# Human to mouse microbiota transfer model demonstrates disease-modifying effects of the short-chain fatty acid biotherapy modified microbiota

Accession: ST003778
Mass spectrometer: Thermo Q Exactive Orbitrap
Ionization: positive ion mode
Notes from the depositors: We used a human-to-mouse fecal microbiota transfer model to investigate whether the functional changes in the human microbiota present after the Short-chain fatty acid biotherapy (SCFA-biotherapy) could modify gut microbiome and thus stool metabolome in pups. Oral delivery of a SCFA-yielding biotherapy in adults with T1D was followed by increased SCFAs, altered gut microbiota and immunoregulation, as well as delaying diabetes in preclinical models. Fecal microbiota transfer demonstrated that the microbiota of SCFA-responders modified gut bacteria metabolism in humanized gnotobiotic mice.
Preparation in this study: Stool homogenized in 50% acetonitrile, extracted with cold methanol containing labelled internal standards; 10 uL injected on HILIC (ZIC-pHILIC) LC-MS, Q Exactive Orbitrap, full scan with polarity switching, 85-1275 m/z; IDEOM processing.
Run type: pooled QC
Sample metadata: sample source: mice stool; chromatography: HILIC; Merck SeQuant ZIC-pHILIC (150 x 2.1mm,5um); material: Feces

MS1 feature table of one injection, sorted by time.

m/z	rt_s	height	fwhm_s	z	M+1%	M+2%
291.1192	929	1.2e6	18	-	-	-
143.0488	929	1.0e6	15	-	-	-
403.1350	930	3.1e6	25	-	-	-
276.1667	930	3.0e6	18	-	-	-
262.1039	930	2.9e6	19	-	-	-
447.2091	930	2.0e6	18	-	-	-
329.1932	930	1.3e6	19	-	-	-
227.1143	930	1.3e6	9	-	-	-
345.1648	931	4.6e6	15	-	-	-
129.0549	931	2.4e6	22	-	-	-
148.0042	931	1.8e6	17	-	-	-
212.6235	931	1.3e6	12	-	-	-
302.0991	931	1.2e6	15	-	-	-
346.1344	931	1.1e6	14	-	-	-
198.0531	931	1.1e6	12	-	-	-
469.2035	932	1.4e6	24	-	-	-
295.1657	932	1.2e6	16	-	-	-
471.2465	932	1.1e6	12	-	-	-
245.1500	932	1.1e6	20	-	-	-
254.1506	932	1.1e6	42	-	-	-
205.1189	933	2.4e6	19	-	-	-
305.1344	933	1.4e6	13	-	-	-
238.0458	933	1.3e6	16	-	-	-
572.3123	933	1.2e6	15	-	-	-
162.0876	933	1.2e6	14	-	-	-
437.1889	933	1.1e6	53	-	-	-
260.0538	933	1.1e6	15	-	-	-
332.1574	934	4.9e6	15	-	-	-
280.1397	934	2.2e6	19	-	-	-
274.0921	934	1.6e6	26	-	-	-
224.0671	934	1.6e6	10	-	-	-
110.0602	934	1.2e6	25	-	-	-
253.1118	934	1.1e6	13	-	-	-
248.1611	935	2.4e6	14	-	-	-
277.1400	935	2.1e6	22	-	-	-
283.1410	935	2.0e6	14	-	-	-
319.1499	935	2.0e6	19	-	-	-
175.1082	935	1.5e6	12	-	-	-
111.0442	935	1.3e6	19	-	-	-
263.1244	935	1.3e6	19	-	-	-
383.1165	935	1.1e6	15	-	-	-
191.0669	936	1.8e6	16	-	-	-
302.1350	936	1.8e6	17	-	-	-
406.2191	936	1.6e6	17	-	-	-
219.0272	936	1.4e6	16	-	-	-
333.1781	936	1.3e6	42	-	-	-
318.1667	936	1.2e6	16	-	-	-
277.1228	936	3.2e6	28	-	-	-
336.1407	936	2.1e6	16	1	23	-
184.0281	936	2.1e6	14	-	-	-
452.2151	936	1.8e6	14	-	-	-
168.0789	936	1.7e6	51	-	-	-
304.1509	936	1.2e6	18	-	-	-
285.1446	937	2.6e6	12	-	-	-
241.1189	937	1.5e6	19	-	-	-
220.0823	937	1.4e6	21	-	-	-
238.0928	938	2.8e6	22	-	-	-
264.6194	938	2.4e6	16	-	-	-
272.1596	938	1.7e6	16	-	-	-
299.1604	938	1.4e6	16	-	-	-
418.2304	938	1.3e6	16	-	-	-
287.1362	939	3.8e6	24	-	-	-
288.1198	939	2.0e6	18	1	22	-
316.1873	939	1.5e6	19	-	-	-
343.1865	939	1.2e6	12	-	-	-
150.0765	940	3.7e6	16	-	-	-
330.2030	940	2.7e6	16	1	27	-
340.1876	940	1.1e6	32	-	-	-
319.1645	940	1.1e6	18	-	-	-
382.1717	941	1.4e6	32	-	-	-
262.1407	941	1.4e6	16	-	-	-
400.2081	942	1.2e6	29	-	-	-
310.1501	942	1.0e6	37	-	-	-
195.0295	943	2.7e6	16	-	-	-
246.1090	943	2.5e6	17	-	-	-
278.0876	943	1.2e6	16	-	-	-
265.1203	943	1.0e6	14	-	-	-
296.0983	944	4.2e6	19	-	-	-
445.1937	944	4.2e6	29	1	26	-
360.1766	944	4.0e6	18	1	21	-
342.1666	944	3.0e6	22	-	-	-
231.0982	945	2.6e6	16	-	-	-
408.1657	945	2.1e6	22	1	32	-
232.0822	945	1.2e6	23	-	-	-
269.1865	946	3.0e6	40	-	-	-
324.1296	946	2.9e6	19	-	-	-
348.0711	946	1.5e6	15	-	-	-
382.1590	946	1.3e6	9	-	-	-
117.0549	946	1.1e6	11	-	-	-
389.1195	947	2.1e6	18	-	-	-
290.0878	948	1.8e6	39	-	-	-
400.1477	948	1.4e6	17	-	-	-
367.1142	949	3.0e6	17	1	21	-
479.2515	949	1.1e6	20	-	-	-
372.1864	950	2.6e6	16	-	-	-
399.1454	951	5.3e6	19	-	-	-
198.0856	951	4.6e6	15	1	9	-
305.1468	951	3.7e6	20	1	19	-
234.1343	951	3.7e6	40	-	-	-
235.0931	952	1.3e6	25	-	-	-
